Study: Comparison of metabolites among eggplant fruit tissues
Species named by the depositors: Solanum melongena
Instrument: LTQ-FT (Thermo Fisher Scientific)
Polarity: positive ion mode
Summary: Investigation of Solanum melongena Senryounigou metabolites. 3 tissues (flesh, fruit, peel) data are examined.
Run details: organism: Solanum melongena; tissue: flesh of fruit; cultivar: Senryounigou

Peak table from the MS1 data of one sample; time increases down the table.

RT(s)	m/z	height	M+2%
1053	355.117	1.0e4	43
1053	355.077	7.6e3	-
1053	177.545	5.0e3	-
1053	355.065	3.2e3	-
1055	355.102	4.2e5	2
1055	355.106	8.7e4	9
1055	355.098	6.2e4	13
1055	355.094	6.1e4	2
1055	177.550	1.9e4	-
1055	177.551	1.2e4	-
1055	177.552	9.5e3	-
1055	177.547	6.9e3	-
1055	177.546	5.8e3	-
1055	356.089	5.4e3	-
1055	400.160	4.8e3	-
1055	177.553	4.4e3	-
1057	177.549	1.8e4	-
1057	355.074	8.3e3	-
1057	709.197	7.7e3	-
1057	373.132	4.4e3	-
1059	728.230	4.8e3	-
1059	726.259	4.7e3	-
1064	963.376	6.9e3	-
1064	391.284	3.2e3	-
1068	235.181	7.6e3	-
1082	603.218	1.8e4	-
1082	603.194	3.2e3	-
1087	235.180	9.1e3	-
1090	707.149	4.6e3	-
1093	707.181	2.1e4	19
1093	724.209	1.1e4	-
1093	707.192	3.6e3	-
1095	470.229	9.4e3	-
1101	372.129	3.7e3	-
1107	441.103	1.3e4	-
1107	458.129	8.5e3	-
1107	423.092	4.1e3	-
1107	502.255	3.6e3	-
1112	387.202	4.6e3	-
1120	603.218	5.2e3	-
1123	385.113	9.3e3	-
1123	1140.658	3.0e3	-
1135	380.032	6.8e3	-
1143	1069.029	7.1e3	-
1148	441.103	3.4e3	-
1151	375.144	4.1e3	-
1154	707.181	5.9e3	-
1154	724.209	3.1e3	-
1156	900.496	3.0e4	-
1156	900.442	5.0e3	-
1167	337.091	3.4e3	-
1173	339.107	1.1e4	-
1175	235.180	1.1e4	-
1177	884.500	1.1e5	15
1177	442.245	4.8e3	-
1177	442.238	4.5e3	-
1193	981.650	4.8e3	-
1199	235.181	9.8e3	-
1204	369.118	5.0e4	-
1204	754.256	1.2e4	-
1204	707.181	9.4e3	12
1204	369.109	9.3e3	-
1204	386.145	5.5e3	-
1204	724.209	5.5e3	-
1204	977.393	4.1e3	-
1206	369.128	3.2e3	-
1216	235.180	1.1e4	-
1219	970.501	2.1e4	-
1219	970.441	3.2e3	-
1238	1139.654	5.9e3	-
1272	1153.795	8.3e3	-
1272	1154.007	6.6e3	-
1272	1154.220	4.1e3	-
1272	1009.573	3.9e3	-
1272	897.785	3.0e3	-
1275	1077.076	8.3e3	-
1275	1009.759	7.8e3	-
1275	1077.009	7.1e3	-
1275	1077.209	6.8e3	-
1275	1076.809	5.0e3	-
1275	1010.011	4.4e3	-
1275	1009.947	4.3e3	-
1275	1242.473	4.2e3	-
1275	1154.153	3.6e3	-
1277	235.180	1.2e4	-
1277	1009.631	7.4e3	-
1277	1077.276	5.7e3	-
1277	1153.936	5.6e3	-
1277	1078.142	4.0e3	-
1277	1242.621	3.4e3	-
1277	1242.545	3.1e3	-
1277	950.478	3.1e3	-
1277	1242.697	3.0e3	-
1280	446.145	8.4e3	-
1280	1077.944	3.7e3	-
1282	878.454	2.7e4	-
1285	1009.697	5.4e3	-
1287	380.032	7.9e3	-
1300	862.437	1.8e4	-
1302	862.459	2.4e5	11
1302	862.486	3.0e4	9
1302	431.218	1.0e4	-
1302	431.224	9.8e3	-
1302	431.231	8.4e3	-
1302	431.244	4.6e3	-
1320	540.947	3.0e3	-
1328	517.134	3.1e4	-
1328	235.180	1.3e4	-
1328	378.035	1.2e4	-
1330	884.499	5.5e5	14
1330	722.447	3.5e4	-
1330	442.238	2.6e4	-
1330	442.245	2.3e4	-
1330	576.390	1.7e4	-
1330	442.252	1.6e4	-
1330	442.220	7.7e3	-
1330	442.214	6.6e3	-
1330	442.260	5.4e3	-
1330	609.217	5.1e3	-
1330	885.378	4.8e3	-
1330	885.615	3.9e3	-
1332	885.587	5.9e3	-
1332	722.469	3.6e3	-
1333	1000.548	3.7e4	-
1340	948.459	9.1e4	16
1340	474.216	4.3e3	-
1342	948.493	9.5e3	-
1350	867.474	6.1e3	-
1350	1029.527	4.2e3	-
1352	1047.537	1.3e5	21
1352	1082.574	2.2e4	-
1352	523.761	6.0e3	-
1352	524.254	3.7e3	-
1353	975.541	1.2e4	-
1353	885.484	1.1e4	-
1353	1047.648	3.2e3	-
1355	868.505	1.3e6	18
1355	868.529	2.4e5	9
1355	434.255	3.3e4	-
1355	869.008	2.2e4	-
1355	434.267	1.9e4	-
1355	434.754	1.2e4	-
1355	434.230	1.1e4	-
1355	434.262	1.0e4	-
1355	289.490	9.1e3	-
1355	1120.729	7.1e3	-
1355	434.208	7.1e3	-
1355	289.503	6.5e3	-
1355	869.282	6.3e3	-
1355	540.612	5.5e3	-
1355	870.391	5.1e3	-
1355	539.620	5.1e3	-
1355	289.499	4.1e3	-
1357	868.550	1.5e5	15
1357	868.433	1.3e5	10
1357	868.572	6.8e4	35
1357	434.241	5.1e4	-
1357	868.595	3.2e4	14
1357	576.389	3.1e4	-
1357	722.447	3.0e4	-
1357	434.247	2.9e4	-
1357	868.347	2.4e4	-
1357	434.251	1.9e4	-
1357	434.236	1.8e4	-
1357	434.224	1.8e4	-
1357	235.180	1.6e4	-
1357	434.218	1.4e4	-
1357	869.305	6.1e3	-
1357	871.492	5.6e3	-
1357	289.487	5.3e3	-
1357	289.501	4.3e3	-
1357	869.705	3.7e3	-
1357	289.480	3.7e3	-
1357	1146.756	3.6e3	-
1359	609.281	3.9e4	-
1359	810.416	2.1e4	-
1359	1101.698	1.3e4	-
1359	811.919	3.4e3	-
1361	551.351	3.9e3	-
1365	515.780	4.9e3	-
1365	1066.506	4.5e3	-
1365	343.853	4.0e3	-
1365	516.272	3.8e3	-
1367	1031.543	5.4e5	17
1367	1031.580	8.0e4	13
1367	515.755	2.6e4	-
1367	515.764	2.5e4	-
1367	515.773	1.9e4	-
1367	235.180	1.6e4	-
1367	378.035	1.4e4	71
1367	343.849	8.7e3	-
1367	515.791	7.9e3	-
1367	1031.334	7.3e3	-
1367	739.427	5.3e3	-
1367	515.739	4.5e3	-
1367	1032.722	3.8e3	-
1367	343.833	3.7e3	-
1367	515.721	3.6e3	-
1367	1031.846	3.4e3	-
1369	885.485	7.8e3	-
1369	722.448	7.3e3	-
1369	1067.081	7.3e3	-
1369	515.729	5.6e3	-
1369	1032.688	5.2e3	-
1369	343.837	4.8e3	-
1369	1040.556	4.3e3	-
1369	1066.469	3.1e3	-
1371	1066.580	2.9e4	18
1371	1032.516	2.7e4	-
1371	1067.510	3.4e3	-
1371	515.793	3.2e3	-
1373	1119.727	1.2e4	-
1392	954.505	4.1e5	17
1392	954.533	6.5e4	-
1392	954.560	5.3e4	5
1392	477.239	1.8e4	-
1392	477.256	9.9e3	-
1392	477.246	8.9e3	-
1392	477.218	6.1e3	-
1392	956.476	5.4e3	-
1392	477.232	4.8e3	-
1392	955.612	4.3e3	-
1392	955.316	4.1e3	-
1392	477.264	3.6e3	-
1392	955.641	3.3e3	-
1392	477.226	3.2e3	-
1394	235.180	1.8e4	-
1394	954.256	4.4e3	-
1394	954.231	3.6e3	-
1403	235.180	1.5e4	-
1405	1117.544	9.0e4	19
1405	1117.510	2.7e4	-
1405	1152.582	1.3e4	23
1405	1118.690	5.9e3	-
1405	558.763	5.3e3	-
1405	558.753	3.8e3	-
1408	1118.596	6.3e3	18
1429	1045.559	5.4e3	-
1429	469.354	3.0e3	-
1437	235.180	1.3e4	-
1448	235.181	1.2e4	-
1461	379.039	3.0e3	-
1463	540.947	4.2e3	-
1463	609.295	3.9e3	-
1466	609.255	4.4e3	-
1469	235.180	1.3e4	-
1477	1013.367	3.5e3	-
1495	224.186	4.0e3	-
1495	810.371	3.0e3	-
1498	224.186	3.4e3	-
1500	379.039	3.1e3	-
1511	235.181	1.2e4	-
1522	540.612	4.2e3	-
1527	811.419	8.0e3	-
1527	1015.382	6.2e3	-
1527	1032.409	3.4e3	24
1552	575.370	3.7e3	-
1557	540.613	4.4e3	-
1565	235.181	1.3e4	-
1573	376.028	3.6e3	-
1575	235.180	1.4e4	-
1586	575.370	3.2e3	-
1588	379.039	3.2e3	-
1591	469.354	3.3e3	-
1596	692.385	3.3e3	-
1599	639.337	3.7e3	-
1599	600.247	3.1e3	-
1601	600.294	2.5e4	-
1601	600.302	7.2e3	-
1601	600.271	4.8e3	-
1606	235.181	1.5e4	-
1606	380.032	9.8e3	-
1609	680.328	5.6e3	-
1609	1119.696	3.0e3	-
1619	522.355	4.6e3	-
1634	235.181	1.2e4	-
1639	235.180	1.4e4	-
1642	680.328	3.5e3	-
1646	602.311	6.6e3	-
1646	540.947	3.6e3	-
1651	708.380	4.7e3	-
1665	602.310	2.7e4	-
1665	496.339	1.8e4	-
1665	602.286	4.1e3	-
1667	497.343	1.3e4	-
1670	235.180	1.4e4	-
1670	665.317	1.3e4	-
1670	647.307	5.3e3	-
1670	540.947	3.3e3	-
1670	496.307	3.1e3	-
1672	682.344	4.9e3	-
1672	496.323	4.3e3	-
1682	469.354	3.3e3	-
1686	235.180	1.4e4	-
1689	378.035	1.3e4	-
1701	637.323	3.2e3	-
1708	235.180	1.3e4	-
1710	726.391	6.2e3	-
1710	482.324	5.2e3	-
1728	380.032	9.3e3	-
1731	568.325	6.6e3	-
1731	609.267	3.0e3	-
1733	1118.771	3.2e3	-
1738	524.382	3.3e3	-
1749	508.267	6.9e3	-
1749	378.025	3.1e3	-
1751	694.344	3.0e3	-
1754	677.317	3.3e3	-
1756	524.372	1.9e4	-
1762	380.032	9.6e3	-
1762	540.947	3.8e3	-
1762	1132.742	3.4e3	-
1762	379.039	3.3e3	-
1764	469.354	3.6e3	-
1772	235.180	1.5e4	-
1785	235.180	1.4e4	-
1785	677.317	4.3e3	-
1785	694.344	3.3e3	-
1801	550.314	1.3e4	-
1809	696.359	1.1e4	-
1809	679.301	3.0e3	-
1812	679.333	1.5e4	-
1812	680.336	1.1e4	-
1814	235.180	1.5e4	-
1814	625.276	5.1e3	-
1817	540.613	4.0e3	-
1820	1103.705	3.6e3	-
1828	492.272	3.2e3	-
1830	510.283	6.1e3	-
1833	235.181	1.3e4	-
1849	235.181	1.3e4	-
1876	235.180	1.4e4	-
1876	1123.705	3.4e3	-
1887	663.301	3.5e3	-
1892	552.330	2.1e4	-
1892	235.180	1.5e4	-
1894	269.070	5.9e3	-
1901	269.080	1.2e5	3
1901	537.154	7.8e4	6
1901	270.084	3.3e4	-
1901	269.076	2.4e4	-
1901	877.355	1.9e4	13
1901	269.071	1.5e4	-
1901	537.135	1.2e4	-
1901	646.110	1.2e4	28
1901	644.111	5.2e3	-
1901	270.079	5.0e3	-
1901	268.573	4.0e3	-
1901	134.540	4.0e3	-
1901	268.575	3.8e3	-
1903	584.359	2.7e4	-
1903	134.539	7.5e3	-
1903	316.284	7.2e3	-
1903	269.067	4.3e3	-
1903	584.371	3.9e3	-
1903	1124.706	3.0e3	-
1905	316.286	4.9e3	-
1909	1123.704	3.4e3	-
1919	552.330	1.0e4	-
1922	485.287	3.2e3	-
1925	1118.772	3.0e3	-
1933	235.180	1.5e4	-
1933	663.301	3.1e3	-
1938	609.255	4.0e3	-
1938	379.039	3.8e3	-
1941	235.180	1.5e4	-
1943	522.355	3.6e3	-
1957	609.294	3.6e3	-
1965	380.032	9.2e3	-
1967	235.180	1.5e4	-
1973	665.317	1.1e4	-
1976	682.343	3.2e3	-
1981	318.300	4.9e3	-
1986	469.354	3.5e3	-
1986	378.041	3.1e3	-
1989	1118.691	4.1e3	-
2018	235.181	1.2e4	-
2021	266.232	3.2e3	-
2024	694.401	2.9e4	8
2024	677.374	2.2e4	-
2024	659.364	1.3e4	-
2024	249.206	4.3e3	-
2024	694.369	4.1e3	-
2026	497.311	6.2e3	-
2026	764.208	4.0e3	-
2026	677.344	3.5e3	-
2026	762.212	3.2e3	-
2026	515.322	3.0e3	-
2029	266.232	6.9e3	-
2029	404.207	4.3e3	-
2032	249.206	4.8e3	-
2037	235.180	1.4e4	-
2042	665.317	1.1e4	-
2042	682.343	3.9e3	-
2063	235.181	1.3e4	-
2066	694.401	5.1e3	-
2066	677.374	3.6e3	-
2074	715.574	3.3e3	-
2079	235.181	1.2e4	-
2084	714.529	3.5e3	-
